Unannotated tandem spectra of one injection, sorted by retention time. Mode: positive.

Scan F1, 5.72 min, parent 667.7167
strong (>30%): 133.081 622.012
medium (5-30%): 102.062 104.049 110.069 120.077 124.075 129.098 131.069 136.070 141.095 155.094 159.088 177.107 201.115 213.078 228.131 245.092 500.288 539.993 623.016 624.014

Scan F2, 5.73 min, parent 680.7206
strong (>30%): 102.068 110.068 120.075 129.097 133.082 136.071
medium (5-30%): 104.051 124.076 141.098 144.069 145.075 159.084 166.060 177.105 197.124 201.118 226.143 251.142 293.116 312.142 326.156 401.197

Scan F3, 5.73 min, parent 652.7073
strong (>30%): 120.076 129.098 169.128 197.123 226.143 258.136 260.096 270.136
medium (5-30%): 133.059 133.080 136.070 157.092 171.107 173.122 182.098 187.102 213.075 227.169 232.129 243.122 363.196 510.293

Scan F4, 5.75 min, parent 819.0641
strong (>30%): 110.070 120.080 129.102 136.075 171.113 318.165
medium (5-30%): 104.053 121.083 131.080 159.087 169.094 183.145 186.088 195.113 199.105 226.114 226.153 240.133 243.128 300.153 315.166 337.196

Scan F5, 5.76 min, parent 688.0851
strong (>30%): 120.079 129.102 136.074
medium (5-30%): 110.071 133.084 143.079 159.076 177.112 185.091 187.143 200.104 201.124 213.085 226.119 229.116 242.188 243.136 252.097 314.169 485.271 588.321 643.849

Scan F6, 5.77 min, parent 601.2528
strong (>30%): 425.222
medium (5-30%): 249.136 379.216 426.223 427.231 601.255
weak (<5%): 120.082 129.101 192.078 205.109 226.154 380.230

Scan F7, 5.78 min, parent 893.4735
strong (>30%): 120.080 129.101 136.075 159.089 173.127 199.178 226.117 227.176 228.181 240.133 326.243 643.358
medium (5-30%): 104.051 110.071 183.147 213.087 215.139 226.154 233.127 373.183 425.308 489.310

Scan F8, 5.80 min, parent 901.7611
strong (>30%): 101.070 120.080 129.100 136.073 141.102 159.092 169.095 169.134 283.139 354.180
medium (5-30%): 171.113 181.097 183.150 201.120 242.150 276.150 277.157 325.181 425.248 455.293 525.278 612.288

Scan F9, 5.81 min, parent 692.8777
strong (>30%): 110.070 129.102 213.085 232.109 596.267 692.881
medium (5-30%): 120.079 136.072 141.099 171.112 173.129 201.122 226.117 226.152 239.113 240.133 267.111 362.179 380.190 467.225 528.295 597.269

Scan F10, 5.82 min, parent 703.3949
strong (>30%): 129.101 136.076 173.130
medium (5-30%): 120.080 143.084 155.083 169.132 181.096 186.124 187.070 187.140 193.093 195.112 201.121 215.134 235.133 240.134 243.134 260.108 261.114 261.161 283.140

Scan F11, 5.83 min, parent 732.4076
strong (>30%): 120.079 129.101 136.074 173.127 201.122 219.134 272.159 343.196
medium (5-30%): 102.054 166.086 174.130 185.128 187.140 201.083 213.084 226.115 233.161 283.143 369.211 396.223 414.235 485.271

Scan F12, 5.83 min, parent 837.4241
strong (>30%): 110.069 120.080 129.102 136.075 141.101 157.097 159.091 167.116 183.148 185.092 215.137 230.114 242.111 243.116 341.181 394.205 470.218
medium (5-30%): 101.072 127.086 201.122 213.084 228.132

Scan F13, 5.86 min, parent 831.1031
strong (>30%): 102.055 110.070 120.080 129.100 132.100 136.075 159.091 171.111 217.080 229.117 240.098 243.132
medium (5-30%): 104.053 167.078 169.094 173.128 200.134 201.122 212.102 249.123 295.107 399.184

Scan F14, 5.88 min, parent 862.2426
strong (>30%): 110.070 120.079 129.102 136.074 141.101 159.091 169.096 171.111 183.147 185.089 185.126 186.084 186.122 283.139 326.181 354.174 357.172 455.297 641.359
medium (5-30%): 189.124 226.117 425.245

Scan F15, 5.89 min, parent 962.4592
strong (>30%): 242.113 341.182 374.166 627.306
medium (5-30%): 120.081 129.100 136.074 155.081 157.094 185.091 226.119 243.123 254.154 313.186 375.167 470.223 471.228 541.259 542.266 612.297 628.314 683.332

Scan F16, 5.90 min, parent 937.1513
strong (>30%): 110.071 120.080 129.102 136.076 155.080 171.111 173.127 187.142 201.122 228.134
medium (5-30%): 129.067 143.116 169.129 187.066 197.126 199.106 212.105 261.142 288.140 558.328 585.324 760.287

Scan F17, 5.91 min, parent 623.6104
strong (>30%): 622.029
medium (5-30%): 540.005
weak (<5%): 393.967 455.987 475.993 477.989 558.016

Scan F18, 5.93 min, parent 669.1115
strong (>30%): 622.029
medium (5-30%): 110.069 120.079 129.101 131.076 136.076 159.090 169.132 171.110 187.107 201.123 209.103 231.106 240.132 249.123 250.123 258.109 327.202 540.004 604.349 623.029 624.032

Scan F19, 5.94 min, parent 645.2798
strong (>30%): 110.070 120.080 129.103 131.078 136.062 469.246 470.254 471.254 645.280
medium (5-30%): 115.088 166.084 173.091 174.099 186.088 199.108 201.090 246.157 270.109 366.175 380.167 468.176 591.807

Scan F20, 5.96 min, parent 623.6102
strong (>30%): 622.029
medium (5-30%): 477.989 540.005
weak (<5%): 331.954 393.970 413.977 455.985 475.993 558.016

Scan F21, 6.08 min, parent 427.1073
strong (>30%): 301.028 427.104
medium (5-30%): 243.075 302.033 409.097
weak (<5%): 125.073 126.076 177.130 184.110 209.018 237.022 239.059 253.027 255.104 264.923 271.973 282.030 293.679 327.094 329.738 334.375 410.080

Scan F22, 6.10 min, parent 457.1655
strong (>30%): 211.110 238.122 268.133
medium (5-30%): 91.054 103.053 117.069 167.084 181.098 182.096 190.039 195.116 210.091 222.102 239.124 269.136
weak (<5%): 168.087 183.101 193.104 194.102 208.110 212.113 220.108

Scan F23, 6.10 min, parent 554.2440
strong (>30%): 554.245
medium (5-30%): 147.085 187.105 204.775 215.144 264.165 369.011 395.271 431.240 453.679 467.368 499.527 502.255 509.749 536.236 537.243 538.230 539.075
weak (<5%): 154.974 230.156 363.207 420.154

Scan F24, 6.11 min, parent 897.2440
strong (>30%): 120.081 129.101 136.075 159.088
medium (5-30%): 110.070 126.054 138.053 147.075 168.064 171.114 173.088 199.105 200.136 201.123 212.101 215.137 226.117 228.098 240.097 266.172 298.174 371.184

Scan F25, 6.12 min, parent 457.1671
strong (>30%): 238.122 268.132
medium (5-30%): 103.054 117.069 167.084 181.099 182.097 183.100 210.092 211.111 212.115 222.102 239.124 269.134
weak (<5%): 136.062 160.075 165.067 172.076 183.156 193.104 220.114 250.123

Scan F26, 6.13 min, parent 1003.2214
strong (>30%): 120.081 129.101 136.075 185.090 212.102 245.075 334.136 374.119
medium (5-30%): 110.073 159.091 169.097 181.057 197.129 199.067 204.086 213.086 215.140 225.120 300.150 326.166 463.266 560.198

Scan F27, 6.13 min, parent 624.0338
strong (>30%): 622.030
medium (5-30%): 477.989 540.005 558.016
weak (<5%): 331.952 393.969 413.976 415.972 455.986 475.993 624.035

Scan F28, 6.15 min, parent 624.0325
strong (>30%): 622.029
medium (5-30%): 477.988 540.005
weak (<5%): 393.969 455.987 475.992 541.008 558.015 624.033

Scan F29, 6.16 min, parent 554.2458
strong (>30%): 554.245
medium (5-30%): 129.101 136.063 152.054 173.129 178.099 184.072 226.121 226.156 229.120 238.131 247.113 247.936 271.885 309.708 342.125 358.118 376.128 500.211 518.240 520.287 536.235

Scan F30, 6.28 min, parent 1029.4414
strong (>30%): 120.080 229.098 376.169
medium (5-30%): 110.070 129.101 153.101 159.090 191.116 201.104 213.086 217.082 219.110 230.111 237.124 270.107 272.105 341.146 489.252 764.412 898.460 971.995 972.502

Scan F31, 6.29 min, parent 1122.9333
strong (>30%): 120.080 201.104 229.098 376.169 489.252
medium (5-30%): 110.070 129.101 153.100 159.090 191.117 199.069 217.080 219.111 270.108 271.104 272.105 341.144 358.171 454.228 898.962 971.996 972.501

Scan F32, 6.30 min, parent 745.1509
strong (>30%): 120.080 129.102 136.075 244.092 373.136
medium (5-30%): 110.070 129.064 132.078 133.058 159.090 173.090 187.108 201.122 215.137 217.080 227.066 227.105 240.134 243.131 296.089 356.107 357.210

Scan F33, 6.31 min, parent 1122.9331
strong (>30%): 120.080 201.105 229.100 376.169 489.251
medium (5-30%): 110.071 153.101 159.091 191.117 199.070 217.081 230.111 237.123 270.108 272.106 341.143 389.177 454.231 763.913 898.963 899.460 972.500

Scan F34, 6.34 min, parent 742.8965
strong (>30%): 120.081 129.101 172.070
medium (5-30%): 102.053 110.070 130.066 136.075 143.116 187.064 187.143 195.110 201.118 213.089 214.152 215.136 216.096 217.082 226.116 240.134 242.145 257.158 412.286

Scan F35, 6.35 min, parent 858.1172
strong (>30%): 110.070 120.080 129.101 136.074 412.285
medium (5-30%): 103.057 130.064 159.092 169.133 183.146 185.092 187.108 197.128 199.070 201.122 213.083 215.140 217.133 226.114 229.114 240.131 284.125

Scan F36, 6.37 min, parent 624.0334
strong (>30%): 622.030
medium (5-30%): 477.988 540.006
weak (<5%): 393.969 413.975 455.986 475.992 541.006 558.015 624.033

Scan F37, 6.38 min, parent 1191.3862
strong (>30%): 120.079 129.101 228.168
medium (5-30%): 118.087 138.054 159.088 183.146 187.109 201.122 213.158 215.099 215.139 226.083 228.130 233.162 244.095 261.157 285.157 356.227 390.203 731.382 782.085

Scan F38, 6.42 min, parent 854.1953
strong (>30%): 110.071 120.080 129.101
medium (5-30%): 130.106 136.076 143.117 159.090 169.132 181.058 183.150 186.123 187.105 187.143 201.121 215.102 215.139 226.117 227.101 228.132 229.116 243.134 285.130

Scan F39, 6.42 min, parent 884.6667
strong (>30%): 120.080 129.101 136.074
medium (5-30%): 102.055 110.071 130.104 143.117 159.089 173.128 183.147 189.087 201.120 215.137 216.102 226.118 228.133 231.103 240.131 242.149 243.134 436.216 716.443

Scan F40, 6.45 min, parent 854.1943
strong (>30%): 110.069 120.080 129.101
medium (5-30%): 102.054 130.103 136.075 155.081 159.089 169.131 171.111 185.088 186.122 199.108 201.081 201.119 215.137 217.085 226.116 229.115 240.098 240.132 258.105

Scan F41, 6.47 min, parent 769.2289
strong (>30%): 129.103 136.076
medium (5-30%): 102.055 104.053 110.072 120.081 129.066 155.082 159.091 167.081 171.112 173.128 195.115 201.123 212.135 215.141 226.121 229.120 231.101 240.134 243.140 259.094

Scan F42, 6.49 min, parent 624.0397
strong (>30%): 622.035
medium (5-30%): 477.993 540.011 558.020
weak (<5%): 393.974 413.981 415.975 455.990 475.997 624.039

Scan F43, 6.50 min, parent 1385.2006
strong (>30%): 110.072 120.081 129.102 136.077 189.124 284.125 913.495
medium (5-30%): 115.088 132.102 143.119 171.112 191.121 201.123 225.102 226.121 226.158 489.211 649.592 684.868 730.896 912.818 974.529

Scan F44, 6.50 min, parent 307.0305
strong (>30%): 158.977
medium (5-30%): 127.054 128.061 129.073 159.980 160.976 192.100 205.100 212.038 213.043 214.035 225.048 226.051 228.050 247.007 275.040
weak (<5%): 189.067 191.085 248.015 249.007 255.072 277.036

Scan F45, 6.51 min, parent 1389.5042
strong (>30%): 120.081 129.103 136.076 189.125 201.124 219.113 284.125 730.898 912.821
medium (5-30%): 110.072 132.102 143.119 167.081 185.092 200.102 240.099 656.591 684.623 731.148 731.402 913.163 974.206

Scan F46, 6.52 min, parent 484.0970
strong (>30%): 158.977 160.974 247.008 275.040 277.037
medium (5-30%): 128.041 129.071 130.074 141.020 146.044 159.981 161.978 212.041 213.041 214.037 248.013 249.006 261.026 263.021 276.044 278.041 289.023

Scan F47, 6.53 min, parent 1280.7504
strong (>30%): 110.072 120.081 129.102 132.101 136.076 284.125 684.617
medium (5-30%): 143.118 183.149 189.126 200.105 201.122 226.121 581.289 730.897 823.516 889.039 912.823 974.193 996.590 1047.108 1047.609

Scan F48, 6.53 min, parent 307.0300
strong (>30%): 158.977 160.974
medium (5-30%): 128.061 129.071 129.092 130.074 159.978 212.037 214.035 224.879 275.041
weak (<5%): 119.092 132.853 142.039 149.031 155.053 217.059 241.041 242.058 251.993 259.011 305.156

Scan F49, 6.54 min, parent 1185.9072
strong (>30%): 110.072 120.081 129.103 136.077 284.127 684.867
medium (5-30%): 102.054 104.053 132.100 171.114 173.128 183.149 187.054 189.126 201.125 211.144 216.099 226.156 363.168 684.615 731.146 842.113

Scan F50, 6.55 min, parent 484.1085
strong (>30%): 158.981 160.978 275.047
medium (5-30%): 129.074 159.984 162.974 247.015 248.018 249.014 261.029 276.051 277.044
weak (<5%): 110.027 146.050 156.048 159.029 161.980 192.054 198.995 212.041 239.077 242.079

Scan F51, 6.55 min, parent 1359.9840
strong (>30%): 120.084 129.106 132.105 136.079 189.128 284.133 730.918
medium (5-30%): 110.075 141.107 173.132 185.096 191.122 200.110 201.129 397.218 656.364 656.612 684.634 684.891 731.168 912.845 950.869

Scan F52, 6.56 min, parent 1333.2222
strong (>30%): 110.073 120.085 129.105 136.080 189.129 284.133 684.886 730.917 731.164
medium (5-30%): 129.070 132.106 143.121 191.124 201.129 203.110 211.153 226.125 369.221 817.963 912.846 913.184 974.553

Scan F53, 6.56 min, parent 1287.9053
strong (>30%): 120.085 129.106 136.079 284.134 685.135
medium (5-30%): 102.057 110.074 137.082 173.135 185.131 189.129 191.124 201.130 219.120 226.124 227.110 240.141 259.116 277.125 684.884 694.350 1047.636

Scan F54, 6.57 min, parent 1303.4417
strong (>30%): 120.084 129.105 136.080 185.134 189.130 226.124 284.132
medium (5-30%): 110.075 121.086 183.155 185.095 200.109 201.128 226.160 285.137 302.220 369.226 656.614 684.630 684.884 685.133 974.225

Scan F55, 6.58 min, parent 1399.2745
strong (>30%): 110.073 120.082 129.102 136.075 143.120 189.124 191.122 284.127 285.126 397.214 684.866 913.160
medium (5-30%): 132.103 152.059 203.105 212.103 249.164 369.219 656.354 685.126 702.634 913.496

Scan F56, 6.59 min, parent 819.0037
strong (>30%): 129.103
medium (5-30%): 102.056 110.072 120.081 129.067 136.075 146.064 159.092 166.062 167.082 173.093 185.127 187.143 200.140 201.088 201.126 225.129 228.134 240.134 241.082 243.137 401.168

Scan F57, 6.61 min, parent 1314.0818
strong (>30%): 110.073 120.082 129.103 136.077 143.120 183.150 201.125 266.164 284.127 631.832 685.126
medium (5-30%): 173.130 189.125 200.105 211.146 226.121 369.220 632.078 684.870 767.916 912.821 913.163

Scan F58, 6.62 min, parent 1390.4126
strong (>30%): 120.081 129.102 136.076 167.083 171.114 189.126 201.124 219.116 284.128 285.130 731.156
medium (5-30%): 110.072 132.103 152.054 211.148 226.155 242.151 249.163 397.215 684.872 685.121 731.411

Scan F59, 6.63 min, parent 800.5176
strong (>30%): 110.073 120.083 129.105 136.078 159.095
medium (5-30%): 130.069 141.106 157.102 157.137 159.115 167.088 169.101 173.131 183.154 185.168 186.129 201.126 212.108 213.164 216.140 240.139 243.143

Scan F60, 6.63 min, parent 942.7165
strong (>30%): 120.083 129.105
medium (5-30%): 110.074 136.079 169.102 169.136 173.133 185.169 187.075 197.133 201.128 212.107 215.142 216.102 216.138 243.138 259.113 277.125 716.461 823.527 824.030 889.558

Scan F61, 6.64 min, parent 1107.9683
strong (>30%): 110.074 120.083 129.104 136.078 159.094 183.153 500.246 812.785
medium (5-30%): 101.074 102.056 104.055 115.090 130.067 171.115 199.076 213.091 226.163 235.120 284.129 285.137 649.354 813.127

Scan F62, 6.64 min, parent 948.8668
strong (>30%): 110.074 120.084 129.104 136.079 159.095 185.169 201.127 213.166 283.147
medium (5-30%): 141.104 155.121 169.100 181.107 209.106 212.110 235.122 298.147 300.160 467.202 553.314 654.371 767.455

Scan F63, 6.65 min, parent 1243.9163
strong (>30%): 110.074 120.083 129.105 136.078 143.120 183.152 189.127 201.128 226.121 284.132 656.610 684.880
medium (5-30%): 115.088 200.108 211.149 219.120 581.302 656.359 656.861 685.141 730.907 912.841

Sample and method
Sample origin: Homo sapiens
Instrument: maXis
Run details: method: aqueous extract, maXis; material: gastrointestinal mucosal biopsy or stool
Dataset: Human dataset
MassIVE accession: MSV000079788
